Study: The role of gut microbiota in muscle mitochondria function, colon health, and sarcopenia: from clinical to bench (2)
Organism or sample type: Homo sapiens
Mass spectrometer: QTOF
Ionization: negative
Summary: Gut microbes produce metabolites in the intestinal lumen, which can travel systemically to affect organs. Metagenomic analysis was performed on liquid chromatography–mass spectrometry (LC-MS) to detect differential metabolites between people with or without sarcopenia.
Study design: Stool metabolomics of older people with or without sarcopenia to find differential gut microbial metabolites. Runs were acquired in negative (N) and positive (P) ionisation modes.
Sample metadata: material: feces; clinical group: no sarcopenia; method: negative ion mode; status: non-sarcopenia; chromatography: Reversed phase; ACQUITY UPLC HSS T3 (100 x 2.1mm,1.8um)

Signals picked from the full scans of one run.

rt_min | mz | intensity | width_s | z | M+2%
5.05 | 199.805 | 4.7e3 | 172 | - | -
5.07 | 193.087 | 9.5e4 | 2 | 1 | 1
5.07 | 353.927 | 3.9e3 | 3 | 1 | 89
5.07 | 387.180 | 1.9e3 | 2 | - | -
5.08 | 197.808 | 9.9e3 | 91 | - | -
5.08 | 317.951 | 1.8e3 | 3 | - | -
5.08 | 215.069 | 1.5e3 | 3 | - | -
5.09 | 195.811 | 9.1e3 | 90 | - | -
5.09 | 561.196 | 1.7e3 | 3 | 1 | -
5.11 | 469.280 | 1.9e3 | 3 | 1 | -
5.12 | 162.839 | 4.6e3 | 93 | - | -
5.13 | 492.278 | 2.7e3 | 3 | 1 | -
5.15 | 305.081 | 3.3e4 | 3 | 1 | 3
5.15 | 221.843 | 4.1e3 | 87 | - | -
5.15 | 164.836 | 1.6e3 | 89 | - | -
5.15 | 351.180 | 4.6e3 | 3 | 1 | -
5.16 | 160.842 | 5.3e3 | 91 | - | -
5.19 | 395.209 | 2.0e3 | 4 | 1 | -
5.20 | 503.191 | 2.7e3 | 4 | 1 | -
5.21 | 219.845 | 6.8e3 | 87 | - | -
5.24 | 257.819 | 5.6e3 | 88 | - | -
5.27 | 201.020 | 2.8e3 | 3 | 1 | -
5.28 | 259.816 | 1.9e3 | 87 | - | -
5.29 | 171.103 | 2.4e3 | 40 | - | -
5.29 | 385.184 | 1.4e3 | 4 | - | -
5.29 | 188.072 | 2.5e3 | 3 | - | -
5.30 | 373.186 | 2.0e3 | 4 | 1 | -
5.31 | 263.092 | 1.5e3 | 3 | - | -
5.31 | 583.293 | 1.4e3 | 4 | 1 | -
5.32 | 393.194 | 7.2e3 | 3 | 1 | 5
5.32 | 115.077 | 2.5e3 | 3 | - | -
5.34 | 149.061 | 1.2e5 | 3 | 1 | -
5.34 | 231.063 | 1.6e3 | 3 | - | -
5.36 | 173.118 | 7.4e3 | 27 | - | -
5.38 | 257.082 | 2.3e3 | 3 | - | -
5.39 | 517.316 | 4.5e3 | 3 | 1 | -
5.47 | 251.128 | 2.2e3 | 3 | - | -
5.50 | 285.113 | 2.1e3 | 3 | 1 | -
5.51 | 387.201 | 8.2e3 | 4 | 1 | -
5.51 | 272.129 | 2.0e3 | 3 | 1 | -
5.51 | 345.227 | 1.7e3 | 3 | 1 | -
5.52 | 174.997 | 1.6e3 | 4 | - | -
5.54 | 405.155 | 2.8e3 | 3 | 1 | -
5.57 | 209.949 | 3.8e3 | 31 | - | -
5.59 | 473.217 | 1.3e4 | 3 | 1 | 4
5.59 | 536.212 | 1.5e3 | 3 | 1 | -
5.61 | 215.129 | 3.0e3 | 3 | 1 | -
5.63 | 170.997 | 2.0e3 | 5 | - | -
5.64 | 471.202 | 1.8e4 | 3 | 1 | -
5.64 | 345.228 | 5.5e4 | 3 | 1 | 1
5.64 | 534.197 | 1.0e4 | 3 | 1 | -
5.64 | 507.178 | 3.5e3 | 3 | 1 | 32
5.64 | 403.269 | 3.1e3 | 7 | - | -
5.64 | 408.223 | 2.1e3 | 3 | 1 | -
5.64 | 367.209 | 1.7e3 | 3 | - | -
5.65 | 391.176 | 6.9e4 | 3 | 1 | 2
5.65 | 436.160 | 1.4e4 | 3 | 1 | 4
5.65 | 515.227 | 9.2e3 | 3 | 1 | -
5.65 | 454.171 | 7.1e3 | 3 | 1 | -
5.65 | 518.202 | 4.2e3 | 3 | 1 | -
5.65 | 491.183 | 3.9e3 | 3 | 1 | -
5.65 | 220.037 | 2.1e3 | 3 | - | -
5.65 | 407.170 | 2.0e3 | 3 | 1 | -
5.65 | 552.015 | 1.4e3 | 3 | 1 | 99
5.67 | 520.217 | 1.1e4 | 3 | 1 | 4
5.67 | 493.197 | 4.2e3 | 3 | 1 | 31
5.68 | 517.242 | 4.9e3 | 3 | 1 | -
5.70 | 371.149 | 3.1e3 | 3 | 1 | -
5.74 | 204.100 | 2.7e4 | 3 | 1 | -
5.77 | 227.129 | 5.2e3 | 4 | 1 | -
5.79 | 242.176 | 5.1e3 | 3 | 1 | -
5.82 | 371.149 | 3.6e3 | 3 | 1 | -
5.84 | 297.113 | 6.5e3 | 3 | 1 | -
5.84 | 333.089 | 3.5e3 | 3 | 1 | 37
5.85 | 360.108 | 1.4e4 | 3 | 1 | 3
5.85 | 407.279 | 4.0e3 | 3 | 1 | -
5.85 | 411.105 | 1.5e3 | 3 | - | -
5.86 | 409.189 | 2.7e3 | 5 | 1 | -
5.86 | 517.243 | 1.9e3 | 3 | 1 | -
5.86 | 493.197 | 1.8e3 | 3 | 1 | 35
5.88 | 518.202 | 3.7e3 | 3 | 1 | -
5.88 | 515.226 | 1.6e3 | 3 | 1 | -
5.88 | 491.182 | 1.6e3 | 3 | 1 | -
5.90 | 255.822 | 5.6e3 | 88 | - | -
5.93 | 605.296 | 1.6e3 | 4 | 1 | -
5.98 | 301.201 | 3.5e3 | 4 | 1 | -
6.02 | 146.966 | 1.6e3 | 211 | - | -
6.05 | 229.145 | 5.3e4 | 3 | 1 | 1
6.05 | 185.118 | 2.4e3 | 47 | - | -
6.05 | 211.134 | 2.3e3 | 3 | - | -
6.05 | 251.126 | 1.8e3 | 3 | - | -
6.05 | 331.248 | 1.5e3 | 5 | - | -
6.05 | 354.008 | 1.4e3 | 3 | - | -
6.07 | 457.222 | 1.1e4 | 3 | 1 | -
6.08 | 187.134 | 6.2e3 | 31 | - | -
6.08 | 520.217 | 5.6e3 | 3 | 1 | -
6.08 | 493.198 | 1.9e3 | 3 | 1 | -
6.08 | 459.237 | 4.9e3 | 3 | 1 | -
6.11 | 465.248 | 1.5e4 | 3 | 1 | 3
6.11 | 421.258 | 2.5e3 | 3 | 1 | -
6.11 | 528.243 | 1.5e3 | 3 | 1 | -
6.13 | 407.279 | 1.8e3 | 3 | 1 | -
6.15 | 451.268 | 2.2e3 | 3 | 1 | -
6.17 | 161.036 | 5.9e3 | 3 | - | -
6.18 | 229.144 | 3.5e3 | 3 | - | -
6.18 | 331.248 | 3.0e3 | 6 | 1 | -
6.22 | 515.228 | 8.1e4 | 3 | 1 | 3
6.22 | 578.223 | 3.6e4 | 2 | 1 | 3
6.22 | 551.204 | 5.5e3 | 3 | 1 | 29
6.22 | 676.068 | 3.3e3 | 3 | 1 | 101
6.22 | 1031.461 | 3.0e3 | 2 | 1 | 22
6.22 | 613.194 | 1.9e3 | 3 | 1 | -
6.22 | 629.219 | 1.8e3 | 3 | 1 | -
6.22 | 600.204 | 1.4e3 | 3 | 1 | -
6.27 | 467.910 | 5.1e3 | 6 | 1 | 61
6.27 | 463.232 | 1.4e3 | 3 | 1 | -
6.28 | 343.046 | 2.2e5 | 6 | 1 | 1
6.28 | 406.041 | 1.2e4 | 6 | 1 | 3
6.28 | 457.038 | 6.2e3 | 6 | 1 | -
6.28 | 503.886 | 4.9e3 | 6 | 1 | 90
6.28 | 491.183 | 3.3e3 | 3 | 1 | 34
6.28 | 687.097 | 2.1e3 | 4 | 1 | -
6.28 | 328.022 | 1.2e4 | 6 | 1 | 3
6.28 | 518.202 | 3.9e3 | 3 | 1 | -
6.40 | 79.958 | 6.1e3 | 11 | - | -
6.42 | 367.158 | 2.6e3 | 4 | 1 | -
6.44 | 471.241 | 2.5e3 | 5 | 1 | -
6.54 | 143.108 | 1.9e3 | 34 | - | -
6.56 | 469.225 | 1.6e3 | 4 | 1 | -
6.57 | 385.132 | 4.0e3 | 5 | 1 | -
6.57 | 423.002 | 3.8e3 | 12 | 1 | -
6.62 | 484.301 | 4.5e3 | 3 | 1 | -
6.64 | 451.269 | 3.0e3 | 3 | 1 | -
6.68 | 239.060 | 7.1e3 | 3 | - | -
6.68 | 223.028 | 6.0e3 | 3 | 1 | 10
6.68 | 497.347 | 3.0e3 | 3 | 1 | -
6.68 | 473.302 | 1.7e3 | 3 | 1 | 37
6.70 | 407.279 | 3.4e3 | 3 | 1 | -
6.72 | 201.149 | 7.1e3 | 31 | - | -
6.72 | 199.133 | 2.1e3 | 54 | - | -
6.75 | 375.184 | 1.8e4 | 5 | 1 | 5
6.77 | 227.129 | 1.8e3 | 3 | - | -
6.78 | 501.248 | 5.2e3 | 3 | 1 | -
6.78 | 477.204 | 2.6e3 | 3 | 1 | 27
6.78 | 504.222 | 1.6e3 | 3 | 1 | -
6.79 | 217.003 | 3.8e3 | 217 | - | -
6.81 | 399.148 | 7.7e3 | 4 | 1 | 7
6.82 | 209.949 | 7.2e3 | 44 | - | -
6.85 | 227.129 | 6.7e3 | 3 | 1 | -
6.85 | 225.926 | 2.0e3 | 55 | - | -
6.88 | 407.279 | 2.2e3 | 4 | 1 | -
6.88 | 520.326 | 2.0e3 | 3 | 1 | -
6.94 | 219.978 | 3.1e3 | 137 | - | -
7.00 | 327.050 | 3.1e3 | 4 | 1 | -
7.00 | 389.269 | 1.5e3 | 3 | 1 | -
7.03 | 257.175 | 2.1e4 | 3 | 1 | -
7.11 | 553.319 | 6.0e3 | 5 | 1 | 8
7.11 | 593.332 | 5.4e3 | 6 | 1 | -
7.11 | 656.326 | 1.8e3 | 6 | 1 | -
7.16 | 591.317 | 1.8e4 | 3 | 1 | -
7.16 | 654.312 | 5.7e3 | 3 | 1 | -
7.16 | 589.301 | 5.4e3 | 4 | 1 | -
7.16 | 627.293 | 3.1e3 | 3 | 1 | 41
7.17 | 293.175 | 1.8e3 | 4 | - | -
7.18 | 153.868 | 1.5e3 | 10 | - | -
7.21 | 267.123 | 2.3e3 | 3 | - | -
7.21 | 391.284 | 5.4e3 | 3 | 1 | -
7.21 | 427.259 | 1.5e3 | 3 | 1 | 22
7.22 | 389.269 | 3.4e4 | 3 | 1 | -
7.25 | 157.123 | 2.0e3 | 37 | - | -
7.26 | 427.215 | 5.4e3 | 5 | 1 | -
7.29 | 215.165 | 8.0e3 | 19 | 1 | -
7.31 | 359.189 | 4.2e3 | 6 | 1 | -
7.33 | 243.899 | 5.6e3 | 12 | - | -
7.36 | 213.149 | 1.8e3 | 58 | - | -
7.38 | 209.949 | 7.9e3 | 11 | - | -
7.38 | 245.895 | 2.0e3 | 11 | - | -
7.41 | 482.286 | 2.5e3 | 3 | 1 | -
7.45 | 476.261 | 1.8e3 | 4 | - | -
7.46 | 391.285 | 8.1e4 | 4 | 1 | -
7.46 | 427.261 | 1.9e4 | 3 | 1 | 23
7.46 | 783.576 | 8.5e3 | 3 | 1 | 12
7.46 | 359.189 | 4.1e3 | 5 | - | -
7.46 | 454.280 | 3.2e3 | 3 | 1 | -
7.46 | 424.246 | 1.9e3 | 3 | 1 | -
7.50 | 209.949 | 4.5e3 | 3 | - | -
7.52 | 373.165 | 6.3e3 | 3 | 1 | -
7.53 | 523.308 | 1.8e3 | 5 | 1 | -
7.54 | 552.125 | 2.0e3 | 4 | 1 | 100
7.54 | 424.245 | 1.5e3 | 3 | 1 | -
7.55 | 391.285 | 1.2e5 | 4 | 1 | 2
7.55 | 427.261 | 3.9e4 | 3 | 1 | 24
7.55 | 783.576 | 2.6e4 | 3 | 1 | 8
7.55 | 476.262 | 2.8e3 | 3 | 1 | -
7.55 | 454.279 | 1.7e3 | 3 | 1 | -
7.57 | 61.989 | 9.3e3 | 5 | - | -
7.57 | 437.240 | 8.0e3 | 3 | 1 | -
7.57 | 410.221 | 1.9e3 | 3 | 1 | 31
7.58 | 374.243 | 2.0e3 | 3 | 1 | -
7.60 | 209.948 | 5.2e3 | 3 | 1 | -
